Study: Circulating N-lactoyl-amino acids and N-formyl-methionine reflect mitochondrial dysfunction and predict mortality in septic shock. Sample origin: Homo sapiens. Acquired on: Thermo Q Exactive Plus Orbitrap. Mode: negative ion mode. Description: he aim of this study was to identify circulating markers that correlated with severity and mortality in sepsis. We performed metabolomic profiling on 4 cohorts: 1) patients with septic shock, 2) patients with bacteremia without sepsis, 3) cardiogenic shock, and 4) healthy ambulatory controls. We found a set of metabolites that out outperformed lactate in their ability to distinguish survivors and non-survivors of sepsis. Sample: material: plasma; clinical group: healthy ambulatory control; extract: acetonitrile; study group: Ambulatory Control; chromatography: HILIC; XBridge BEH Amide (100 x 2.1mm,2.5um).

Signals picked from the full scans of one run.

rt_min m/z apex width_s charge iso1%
3.36 250.945 4.1e4 16 - -
3.36 836.674 4.0e4 26 - -
3.38 258.921 3.0e5 26 - -
3.38 82.954 2.1e5 5 - -
3.38 276.932 1.3e5 25 - -
3.38 253.019 1.0e5 12 - -
3.38 257.925 5.9e4 35 - -
3.38 310.116 5.4e4 9 - -
3.38 259.921 5.2e4 29 - -
3.38 367.055 4.2e4 9 - -
3.38 286.912 4.1e4 19 - -
3.38 92.931 3.8e4 19 - -
3.38 336.899 3.1e4 20 - -
3.38 275.935 3.0e4 19 - -
3.38 102.010 2.6e4 9 - -
3.40 276.055 2.9e4 9 - -
3.42 245.078 1.6e5 10 - -
3.42 125.900 4.0e4 15 - -
3.44 158.119 1.3e5 10 - -
3.44 195.011 4.5e4 8 - -
3.44 135.012 2.6e4 14 - -
3.46 114.031 1.5e5 10 - -
3.46 193.013 1.2e5 9 - -
3.46 97.005 9.3e4 10 - -
3.48 305.055 3.0e5 9 1 13
3.48 944.012 2.5e4 20 - -
3.50 232.925 5.7e4 21 - -
3.50 162.042 4.8e4 14 - -
3.50 248.024 2.4e4 14 - -
3.53 619.289 4.0e5 6 1 31
3.53 599.321 7.6e4 5 - -
3.55 215.015 2.2e5 9 - -
3.55 597.306 1.4e5 5 - -
3.55 836.008 4.3e4 28 - -
3.55 581.241 4.3e4 5 - -
3.55 696.664 2.6e4 13 - -
3.57 595.289 2.7e5 5 1 26
3.57 197.958 2.6e5 31 - -
3.57 199.954 1.3e5 30 - -
3.57 217.012 8.6e4 9 - -
3.57 200.951 8.1e4 31 - -
3.57 838.006 7.6e4 20 - -
3.57 332.077 4.4e4 9 - -
3.57 328.484 3.8e4 26 - -
3.57 694.001 3.3e4 20 - -
3.59 77.016 2.6e5 8 - -
3.59 183.052 8.7e4 10 - -
3.59 204.030 7.7e4 6 - -
3.59 329.483 5.3e4 24 - -
3.59 695.332 4.8e4 19 - -
3.59 156.103 4.7e4 8 - -
3.59 838.671 4.4e4 15 - -
3.61 262.620 1.5e5 5 - -
3.61 180.053 6.3e4 8 - -
3.63 370.146 6.7e5 6 1 20
3.63 528.264 4.6e5 5 1 27
3.63 462.177 4.1e5 5 1 24
3.63 243.135 1.0e5 6 - -
3.63 374.140 7.2e4 5 - -
3.63 104.027 6.4e4 6 - -
3.63 138.988 5.5e4 24 - -
3.63 141.980 4.7e4 6 - -
3.63 91.967 4.1e4 25 - -
3.63 258.975 4.0e4 15 - -
3.63 331.480 3.4e4 13 - -
3.63 110.917 2.8e4 21 - -
3.63 784.337 2.8e4 9 - -
3.65 263.628 6.5e5 6 2 30
3.65 139.985 3.8e5 10 - -
3.65 167.035 1.6e5 10 - -
3.65 144.970 1.4e5 26 - -
3.65 217.062 9.9e4 20 - -
3.65 282.991 8.6e4 10 - -
3.65 280.993 8.4e4 10 - -
3.65 242.961 8.0e4 22 - -
3.65 318.968 7.6e4 6 - -
3.65 316.970 5.8e4 6 - -
3.65 350.088 5.8e4 5 - -
3.65 252.088 4.0e4 5 - -
3.65 476.183 3.7e4 8 - -
3.65 693.336 3.0e4 16 - -
3.65 199.970 3.0e4 16 - -
3.65 269.249 2.7e4 11 - -
3.67 197.973 1.2e5 25 - -
3.67 125.946 1.1e5 28 - -
3.67 108.920 7.6e4 26 - -
3.67 134.013 5.4e4 9 - -
3.67 241.965 3.9e4 21 - -
3.67 127.943 3.4e4 22 - -
3.69 142.973 5.0e5 24 - -
3.69 140.976 4.8e5 26 - -
3.69 87.973 3.6e5 27 - -
3.69 195.976 2.6e5 25 - -
3.69 89.970 2.5e5 25 - -
3.69 74.940 2.0e5 26 - -
3.69 193.979 2.0e5 24 - -
3.69 145.062 1.9e5 6 - -
3.69 302.115 1.7e5 6 - -
3.69 178.051 1.7e5 11 - -
3.69 288.779 1.3e5 18 - -
3.69 299.081 1.1e5 5 - -
3.69 203.050 8.3e4 7 - -
3.69 106.923 7.5e4 26 - -
3.69 188.083 6.6e4 7 - -
3.69 125.001 6.5e4 10 - -
3.69 694.667 6.1e4 19 - -
3.69 302.928 6.1e4 25 - -
3.69 126.056 5.7e4 17 - -
3.69 168.030 5.1e4 7 - -
3.69 291.210 4.9e4 10 - -
3.69 497.659 4.8e4 9 - -
3.69 140.035 4.5e4 26 - -
3.69 840.003 4.1e4 15 - -
3.69 498.325 3.8e4 11 - -
3.69 134.036 3.4e4 31 - -
3.69 785.002 3.0e4 22 - -
3.71 128.035 8.3e5 10 - -
3.71 129.056 7.2e5 25 1 9
3.71 88.004 7.2e5 14 - -
3.71 112.999 7.0e5 10 - -
3.71 144.067 6.5e5 6 1 9
3.71 197.068 6.2e5 11 1 9
3.71 131.035 6.1e5 11 - -
3.71 112.986 5.4e5 12 - -
3.71 166.018 5.0e5 5 - -
3.71 158.082 4.0e5 7 1 12
3.71 145.051 4.0e5 10 - -
3.71 105.019 3.9e5 11 - -
3.71 119.045 3.5e5 12 - -
3.71 173.082 3.2e5 10 - -
3.71 159.066 3.1e5 10 - -
3.71 126.031 3.0e5 12 - -
3.71 187.098 2.8e5 11 - -
3.71 130.051 2.7e5 14 - -
3.71 241.120 2.7e5 10 - -
3.71 108.030 2.1e5 10 - -
3.71 112.015 1.9e5 12 - -
3.71 127.015 1.8e5 20 - -
3.71 222.077 1.7e5 4 - -
3.71 217.035 1.7e5 6 - -
3.71 261.007 1.5e5 6 - -
3.71 196.029 1.3e5 7 - -
3.71 481.244 1.3e5 7 - -
3.71 123.048 1.2e5 11 - -
3.71 123.949 1.2e5 28 - -
3.71 157.062 1.2e5 12 - -
3.71 137.024 1.0e5 21 - -
3.71 156.067 1.0e5 17 - -
3.71 121.033 1.0e5 6 - -
3.71 170.082 9.9e4 14 - -
3.71 120.049 9.6e4 11 - -
3.71 245.013 9.0e4 5 - -
3.71 156.030 8.8e4 9 - -
3.71 171.066 8.1e4 14 - -
3.71 139.016 8.1e4 9 - -
3.71 201.113 8.0e4 9 - -
3.71 90.011 7.9e4 9 - -
3.71 121.044 7.5e4 10 - -
3.71 157.051 7.3e4 19 - -
3.71 283.082 7.3e4 6 - -
3.71 143.035 7.1e4 19 - -
3.71 185.082 7.0e4 15 - -
3.71 115.006 6.8e4 11 - -
3.71 170.046 5.6e4 17 - -
3.71 91.031 4.3e4 9 - -
3.71 290.776 4.3e4 18 - -
3.71 196.843 4.2e4 30 - -
3.71 184.061 4.0e4 19 - -
3.71 127.076 3.9e4 16 - -
3.71 154.026 3.9e4 14 - -
3.71 112.004 3.4e4 30 - -
3.73 74.025 4.7e5 16 - -
3.73 283.264 4.0e5 19 1 19
3.73 94.981 3.8e5 5 - -
3.73 151.007 3.7e5 5 - -
3.73 144.030 3.7e5 5 - -
3.73 132.055 3.5e5 4 1 16
3.73 161.082 3.3e5 4 - -
3.73 129.037 3.3e5 5 - -
3.73 98.025 3.0e5 44 - -
3.73 210.033 2.9e5 5 - -
3.73 79.957 2.8e5 5 - -
3.73 279.233 2.8e5 14 1 17
3.73 207.014 2.8e5 11 - -
3.73 251.021 2.8e5 5 - -
3.73 254.040 2.8e5 5 - -
3.73 147.066 2.7e5 5 - -
3.73 281.249 2.5e5 19 1 22
3.73 93.997 2.3e5 4 - -
3.73 186.114 2.2e5 4 - -
3.73 250.039 2.0e5 4 - -
3.73 106.063 1.9e5 4 - -
3.73 189.004 1.8e5 7 - -
3.73 228.043 1.8e5 4 - -
3.73 252.080 1.6e5 5 - -
3.73 134.865 1.6e5 43 - -
3.73 481.172 1.6e5 5 - -
3.73 332.017 1.5e5 5 - -
3.73 249.061 1.5e5 7 - -
3.73 92.975 1.5e5 19 - -
3.73 159.030 1.4e5 5 - -
3.73 114.056 1.3e5 14 - -
3.73 253.043 1.3e5 5 - -
3.73 125.991 1.3e5 4 - -
3.73 172.062 1.2e5 5 - -
3.73 288.010 1.2e5 6 - -
3.73 250.024 1.2e5 4 - -
3.73 122.025 1.0e5 28 - -
3.73 269.212 1.0e5 20 - -
3.73 269.176 9.7e4 5 - -
3.73 284.991 9.5e4 6 - -
3.73 91.051 9.5e4 15 - -
3.73 110.025 9.4e4 24 - -
3.73 231.992 8.9e4 5 - -
3.73 253.218 8.1e4 19 - -
3.73 199.170 7.7e4 22 - -
3.73 331.021 7.1e4 5 - -
3.73 159.103 6.9e4 12 - -
3.73 139.051 6.9e4 14 - -
3.73 171.103 6.9e4 40 - -
3.73 297.244 6.3e4 20 - -
3.73 99.046 6.0e4 10 - -
3.73 145.087 5.7e4 9 - -
3.73 138.020 5.7e4 25 - -
3.73 338.174 5.0e4 5 - -
3.73 206.017 5.0e4 9 - -
3.73 100.041 4.7e4 10 - -
3.73 303.233 4.6e4 15 - -
3.73 271.228 4.0e4 14 - -
3.73 126.020 3.8e4 32 - -
3.73 154.051 3.7e4 6 - -
3.73 185.118 3.5e4 19 - -
3.73 164.035 3.4e4 10 - -
3.73 120.038 3.4e4 30 - -
3.73 138.031 3.3e4 16 - -
3.73 169.087 3.0e4 24 - -
3.75 115.040 4.8e5 20 - -
3.75 158.046 2.0e5 6 - -
3.75 195.033 1.8e5 6 - -
3.75 389.218 1.6e5 7 - -
3.75 180.034 1.6e5 5 - -
3.75 314.056 1.3e5 6 - -
3.75 112.040 1.2e5 21 - -
3.75 328.998 1.2e5 12 - -
3.75 143.071 1.1e5 60 - -
3.75 190.018 1.0e5 7 - -
3.75 395.128 9.4e4 9 - -
3.75 123.020 6.8e4 21 - -
3.75 328.002 6.3e4 9 - -
3.75 91.029 6.2e4 20 - -
3.75 220.887 5.7e4 22 - -
3.75 227.202 5.7e4 42 - -
3.75 110.036 4.9e4 21 - -
3.75 387.203 4.3e4 5 - -
3.75 241.217 3.8e4 21 - -
3.78 139.007 3.2e5 5 - -
3.78 100.004 2.6e5 10 - -
3.78 230.997 2.5e5 5 - -
3.78 312.909 2.4e5 9 1 26
3.78 128.047 2.1e5 7 - -
3.78 278.938 1.4e5 21 1 24
3.78 356.916 9.1e4 11 1 39
3.78 305.055 8.6e4 9 - -
3.78 380.906 7.0e4 10 - -
3.78 409.995 6.5e4 5 - -
3.78 232.028 6.4e4 6 - -
3.78 300.968 6.0e4 11 - -
3.78 406.976 5.9e4 9 - -
3.78 136.052 5.5e4 16 - -
3.78 277.942 5.5e4 17 - -
3.78 127.051 4.5e4 14 - -
3.78 355.919 4.1e4 19 - -
3.78 102.056 3.3e4 19 - -
3.80 305.034 5.4e5 6 - -
3.80 230.023 1.5e5 5 - -
3.80 243.160 1.1e5 12 - -
3.80 157.087 1.1e5 31 - -
3.80 143.131 1.1e5 6 - -
3.80 238.969 8.7e4 7 - -
3.80 93.035 8.0e4 6 - -
3.80 150.056 7.7e4 14 - -
3.80 345.156 6.9e4 5 - -
3.80 311.912 5.7e4 10 - -
3.80 479.229 5.5e4 6 - -
3.80 96.960 4.7e4 6 - -
3.80 295.808 4.3e4 33 - -
3.82 208.935 5.4e5 9 - -
3.82 216.981 4.7e5 5 - -
3.82 325.165 1.5e5 9 - -
3.82 232.976 1.4e5 5 - -
3.82 289.189 1.2e5 6 - -
3.82 327.163 1.1e5 6 - -
3.82 217.108 1.1e5 9 - -
3.82 233.084 1.1e5 7 - -
3.82 236.103 9.4e4 9 - -
3.82 163.007 7.4e4 10 - -
3.82 187.121 7.2e4 5 - -
3.82 303.002 7.1e4 11 - -
3.82 359.152 6.3e4 6 - -
3.82 137.987 5.8e4 11 - -
3.82 336.899 4.9e4 5 - -
3.82 130.087 4.7e4 11 - -
3.82 208.062 4.2e4 10 - -
3.82 156.912 3.8e4 18 - -
3.84 160.936 6.8e5 6 - -
3.84 100.023 6.2e5 6 - -
3.84 464.302 4.7e5 10 1 28
3.84 144.012 3.4e5 6 - -
3.84 300.019 2.2e5 5 - -
3.84 210.932 2.0e5 10 - -
3.84 159.939 1.8e5 5 - -
3.84 234.931 1.4e5 38 - -
3.84 242.044 1.4e5 7 - -
3.84 539.250 1.3e5 5 - -
3.84 248.064 1.0e5 11 - -
3.84 273.146 7.9e4 5 - -
3.84 193.072 7.4e4 6 - -
3.84 158.871 6.4e4 12 - -
3.84 291.083 6.2e4 6 - -
3.84 280.936 6.1e4 22 - -
3.84 275.036 5.7e4 11 - -
3.84 236.928 5.6e4 41 - -
3.84 209.934 5.3e4 10 - -
3.84 125.900 4.8e4 16 - -
3.84 197.046 4.0e4 10 - -
3.84 94.005 3.8e4 18 - -
3.84 132.030 3.1e4 20 - -
3.86 252.942 7.2e5 12 - -
3.86 246.992 6.5e5 6 - -
3.86 135.895 6.4e5 9 - -
3.86 166.835 5.7e5 9 - -
3.86 253.093 4.7e5 9 1 11
3.86 336.073 4.2e5 5 - -
3.86 343.995 3.6e5 9 - -
3.86 224.028 3.2e5 9 - -
3.86 220.971 3.2e5 12 - -
3.86 115.015 3.2e5 14 - -
3.86 132.900 2.8e5 9 - -
3.86 168.832 2.6e5 7 - -
3.86 238.913 2.6e5 5 - -
3.86 137.892 2.3e5 7 - -
3.86 333.022 2.1e5 7 - -
3.86 195.906 1.9e5 9 - -
3.86 251.945 1.9e5 12 - -
3.86 181.072 1.6e5 9 - -
3.86 267.074 1.6e5 6 - -
3.86 144.103 1.6e5 9 - -
3.86 222.968 1.4e5 11 - -
3.86 371.105 1.4e5 10 - -
3.86 159.845 1.4e5 11 - -
3.86 253.942 1.3e5 39 - -
3.86 214.997 1.3e5 14 - -
3.86 161.842 1.3e5 11 - -
3.86 171.832 1.2e5 14 - -
3.86 303.050 1.0e5 6 - -
3.86 401.182 9.5e4 5 - -
3.86 316.890 8.7e4 11 - -
3.86 121.051 8.4e4 7 - -
3.86 117.929 8.2e4 16 - -
3.86 187.061 7.8e4 14 - -
3.86 335.019 7.4e4 6 - -
3.86 226.024 6.8e4 7 - -
3.86 192.911 6.6e4 9 - -
3.86 259.113 6.6e4 9 - -
3.86 273.092 6.6e4 9 - -
3.86 442.142 6.6e4 6 - -
3.86 114.936 6.1e4 15 - -
3.86 332.026 5.7e4 5 - -
3.86 183.016 5.7e4 6 - -
3.86 156.043 5.6e4 7 - -
3.86 314.151 5.5e4 6 - -
3.86 163.839 4.5e4 14 - -
3.86 216.993 4.5e4 10 - -
3.86 342.078 4.4e4 7 - -
3.86 170.829 3.7e4 6 - -
3.86 266.998 3.7e4 7 - -
3.88 84.951 8.3e5 16 - -
3.88 298.043 8.0e5 5 - -
3.88 511.291 6.9e5 5 1 28
3.88 201.027 6.3e5 8 - -
3.88 269.067 4.7e5 4 - -
3.88 213.017 4.3e5 6 - -
3.88 158.021 4.3e5 9 - -
3.88 174.964 4.3e5 12 1 11
3.88 276.978 4.2e5 12 - -
3.88 98.967 3.9e5 18 - -
3.88 219.037 3.7e5 7 - -
3.88 277.075 3.3e5 6 - -
3.88 154.881 3.1e5 10 - -
3.88 235.069 2.9e5 5 - -
3.88 294.993 2.2e5 6 - -
3.88 157.027 1.9e5 6 - -
3.88 278.975 1.8e5 8 - -
3.88 255.160 1.5e5 8 - -
3.88 215.015 1.4e5 7 - -
3.88 200.986 1.4e5 9 - -
3.88 131.071 1.4e5 15 - -
3.88 223.061 1.4e5 5 - -
3.88 226.816 1.3e5 10 - -
3.88 147.047 1.3e5 7 - -
